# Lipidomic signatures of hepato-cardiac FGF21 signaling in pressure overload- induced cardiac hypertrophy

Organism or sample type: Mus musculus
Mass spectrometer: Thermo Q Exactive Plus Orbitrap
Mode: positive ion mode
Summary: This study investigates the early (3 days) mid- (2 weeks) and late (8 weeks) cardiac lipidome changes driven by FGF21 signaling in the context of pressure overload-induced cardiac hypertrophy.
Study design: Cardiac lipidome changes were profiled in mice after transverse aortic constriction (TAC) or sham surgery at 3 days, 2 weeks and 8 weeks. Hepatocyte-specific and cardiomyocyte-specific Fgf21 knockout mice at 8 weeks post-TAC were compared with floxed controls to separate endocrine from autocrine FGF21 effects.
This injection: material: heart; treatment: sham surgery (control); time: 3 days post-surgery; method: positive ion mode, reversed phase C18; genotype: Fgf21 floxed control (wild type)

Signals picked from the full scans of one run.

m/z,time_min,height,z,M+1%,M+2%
367.3074,8.63,1.4e5,-,-,-
210.1961,8.63,1.2e5,-,-,-
180.1379,8.63,1.1e5,-,-,-
653.1122,8.63,1.1e5,-,-,-
512.4151,8.63,9.8e4,-,-,-
302.3046,8.63,9.1e4,-,-,-
316.2112,8.63,7.1e4,-,-,-
879.6399,8.63,7.0e4,-,-,-
171.1852,8.65,8.2e5,-,-,-
856.5602,8.65,2.7e5,-,-,-
152.1067,8.65,1.4e5,-,-,-
482.4044,8.65,1.3e5,-,-,-
158.1537,8.65,1.2e5,-,-,-
710.5728,8.65,9.0e4,-,-,-
222.1121,8.65,8.7e4,-,-,-
634.5407,8.65,7.3e4,-,-,-
224.1276,8.66,1.1e6,-,-,-
813.6098,8.66,1.1e5,-,-,-
660.4884,8.66,9.0e4,-,-,-
425.4902,8.66,8.8e4,-,-,-
833.8042,8.66,8.8e4,-,-,-
213.1594,8.66,8.5e4,-,-,-
167.1176,8.66,8.4e4,-,-,-
176.1277,8.66,7.5e4,-,-,-
388.2685,8.66,6.9e4,-,-,-
840.5736,8.68,5.2e5,1,56,-
793.6238,8.68,2.5e5,-,-,-
240.2429,8.68,1.7e5,-,-,-
300.2009,8.68,1.7e5,-,-,-
665.5140,8.68,1.2e5,-,-,-
226.1797,8.68,1.1e5,-,-,-
719.5792,8.69,2.1e5,1,26,-
195.1223,8.69,1.6e5,-,-,-
759.5579,8.69,1.5e5,-,-,-
389.3963,8.69,1.3e5,-,-,-
815.5616,8.69,1.0e5,-,-,-
208.1328,8.69,9.3e4,-,-,-
846.5968,8.69,9.1e4,-,-,-
815.5391,8.69,8.3e4,-,-,-
374.2531,8.69,8.2e4,-,-,-
199.0746,8.71,1.8e5,-,-,-
186.8510,8.71,1.1e5,-,-,-
814.5360,8.71,9.5e4,-,-,-
282.2785,8.71,8.9e4,-,-,-
199.2088,8.71,7.2e4,-,-,-
848.6132,8.73,3.5e5,1,51,-
1434.0864,8.73,1.9e5,1,116,82
173.2010,8.73,1.2e5,-,-,-
199.0724,8.73,7.4e4,-,-,-
167.1540,8.74,1.5e6,-,-,-
1199.8649,8.74,1.3e5,-,-,-
169.0856,8.74,1.1e5,-,-,-
328.1958,8.74,9.9e4,-,-,-
820.0758,8.74,9.8e4,-,-,-
730.5749,8.74,9.0e4,-,-,-
722.5096,8.75,1.7e5,1,57,-
286.3097,8.75,9.4e4,-,-,-
833.5885,8.75,8.8e4,-,-,-
158.0962,8.75,7.9e4,-,-,-
206.0664,8.75,7.3e4,-,-,-
758.6112,8.77,1.3e6,1,30,-
718.5747,8.77,4.0e5,-,-,-
162.0758,8.77,1.5e5,-,-,-
1482.0846,8.77,1.3e5,1,112,-
787.6305,8.77,8.7e4,-,-,-
704.5153,8.77,8.2e4,-,-,-
515.5375,8.77,7.9e4,-,-,-
1149.8472,8.77,7.9e4,-,-,-
822.6004,8.79,1.2e6,1,49,12
1460.1026,8.79,1.2e6,1,88,49
169.1696,8.79,9.0e5,-,-,-
1491.1815,8.79,2.5e5,1,84,54
274.2734,8.79,2.4e5,-,-,-
658.5408,8.79,1.9e5,-,-,-
865.5772,8.79,1.6e5,-,-,-
388.2533,8.79,1.2e5,-,-,-
759.8885,8.79,1.2e5,-,-,-
1163.3573,8.79,1.1e5,-,-,-
818.5699,8.79,1.0e5,-,-,-
863.5060,8.79,8.7e4,-,-,-
1458.1412,8.79,7.6e4,-,-,-
224.1276,8.81,1.2e6,-,-,-
779.6016,8.81,4.3e5,1,48,-
798.5409,8.81,4.2e5,-,-,-
563.0559,8.81,3.6e5,3,93,-
338.3409,8.81,1.9e5,-,-,-
344.2272,8.81,1.9e5,-,-,-
761.2654,8.81,1.7e5,-,-,-
893.6947,8.81,1.5e5,-,-,-
772.0719,8.81,1.4e5,-,-,-
789.5454,8.81,1.2e5,-,-,-
819.5737,8.81,1.2e5,-,-,-
652.7776,8.81,1.1e5,-,-,-
1206.3418,8.81,1.1e5,-,-,-
452.3938,8.81,9.5e4,-,-,-
783.0635,8.82,1.7e5,-,-,-
616.4630,8.82,1.2e5,-,-,-
760.8969,8.82,1.1e5,-,-,-
179.1063,8.82,1.0e5,-,-,-
376.2321,8.82,7.3e4,-,-,-
168.1016,8.82,7.1e4,-,-,-
199.1919,8.82,7.1e4,-,-,-
730.5389,8.84,1.2e6,1,52,13
171.1852,8.84,7.1e5,-,-,-
864.5742,8.84,2.1e5,-,-,-
396.3313,8.84,1.6e5,-,-,-
424.4868,8.84,1.6e5,-,-,-
422.5432,8.84,1.6e5,-,-,-
178.1587,8.84,1.5e5,-,-,-
1162.3523,8.84,1.3e5,2,113,-
195.1223,8.84,1.3e5,-,-,-
761.2749,8.84,1.3e5,-,-,-
877.6616,8.84,1.3e5,-,-,-
559.5079,8.84,1.1e5,-,-,-
1491.1151,8.84,1.0e5,-,-,-
713.8304,8.84,1.0e5,-,-,-
167.1540,8.86,1.3e6,-,-,-
844.0783,8.86,3.9e5,2,93,-
190.2702,8.86,3.5e5,-,-,-
190.2677,8.86,1.6e5,-,-,-
1168.8327,8.86,1.3e5,-,-,-
468.3889,8.86,1.1e5,-,-,-
222.1484,8.86,1.0e5,-,-,-
424.3625,8.86,9.9e4,-,-,-
172.1522,8.86,9.6e4,-,-,-
574.5556,8.86,9.2e4,-,-,-
348.3253,8.86,8.4e4,-,-,-
369.4276,8.86,7.4e4,-,-,-
274.1642,8.86,7.0e4,-,-,-
780.5882,8.88,7.0e5,1,54,-
804.6226,8.88,2.8e5,1,62,-
522.5968,8.88,2.7e5,1,38,-
886.6299,8.88,2.4e5,-,-,-
771.5718,8.88,2.0e5,-,-,-
535.8759,8.88,1.9e5,-,-,-
438.3783,8.88,1.6e5,-,-,-
528.4101,8.88,1.6e5,-,-,-
486.3549,8.88,1.2e5,-,-,-
305.3024,8.88,1.1e5,-,-,-
759.8984,8.88,1.1e5,-,-,-
861.7028,8.88,1.0e5,-,-,-
1151.8635,8.88,8.6e4,-,-,-
706.5748,8.91,6.1e5,1,42,-
789.6071,8.91,2.4e5,-,-,-
799.5414,8.91,2.2e5,-,-,-
756.5558,8.91,1.9e5,-,-,-
636.9726,8.91,1.7e5,-,-,-
172.1886,8.91,1.4e5,-,-,-
636.4706,8.91,1.1e5,-,-,-
416.2484,8.91,8.9e4,-,-,-
759.9998,8.91,8.7e4,-,-,-
171.1376,8.91,7.1e4,-,-,-
820.5845,8.92,1.5e6,1,54,-
798.5990,8.92,1.2e6,1,53,14
520.5082,8.92,8.8e5,1,31,-
1486.1175,8.92,2.5e5,1,77,57
212.2117,8.92,1.8e5,-,-,-
228.2318,8.92,1.7e5,-,-,-
745.5574,8.92,1.2e5,-,-,-
392.2867,8.92,7.9e4,-,-,-
538.5189,8.94,1.3e6,1,39,-
818.6375,8.94,1.2e6,1,58,17
708.5117,8.94,2.7e5,1,34,-
722.5262,8.94,1.7e5,-,-,-
887.6331,8.94,1.6e5,-,-,-
170.1729,8.94,1.3e5,-,-,-
863.6352,8.96,4.1e5,-,-,-
751.5637,8.96,3.9e5,-,-,-
796.6095,8.96,3.1e5,-,-,-
486.5027,8.96,1.6e5,-,-,-
346.3098,8.96,1.5e5,-,-,-
194.2012,8.96,1.1e5,-,-,-
458.4713,8.96,1.0e5,-,-,-
404.2635,8.96,7.6e4,-,-,-
783.6369,8.98,1.5e6,1,50,-
820.6194,8.98,1.4e6,1,60,17
814.5338,8.98,9.9e5,-,-,-
768.5529,8.98,9.5e5,1,63,-
756.5926,8.98,3.1e5,-,-,-
836.5430,8.98,3.0e5,-,-,-
708.5557,8.98,1.3e5,-,-,-
758.5708,9.01,1.7e6,1,42,-
806.6055,9.01,1.1e6,1,51,-
194.0799,9.01,2.8e5,-,-,-
168.1573,9.01,2.6e5,-,-,-
196.2482,9.01,1.9e5,-,-,-
194.2089,9.01,1.1e5,-,-,-
793.2829,9.04,3.9e5,-,-,-
202.7721,9.04,2.4e5,-,-,-
868.6317,9.04,2.3e5,-,-,-
200.6194,9.04,1.6e5,-,-,-
200.4952,9.07,3.1e5,-,-,-
811.3522,9.07,2.8e5,-,-,-
792.8159,9.07,2.8e5,-,-,-
732.5894,9.07,2.6e5,-,-,-
200.6288,9.07,1.3e5,-,-,-
651.5070,9.09,1.3e6,1,64,28
200.3746,9.09,9.0e5,-,-,-
200.4978,9.09,5.8e5,-,-,-
893.6523,9.09,4.2e5,-,-,-
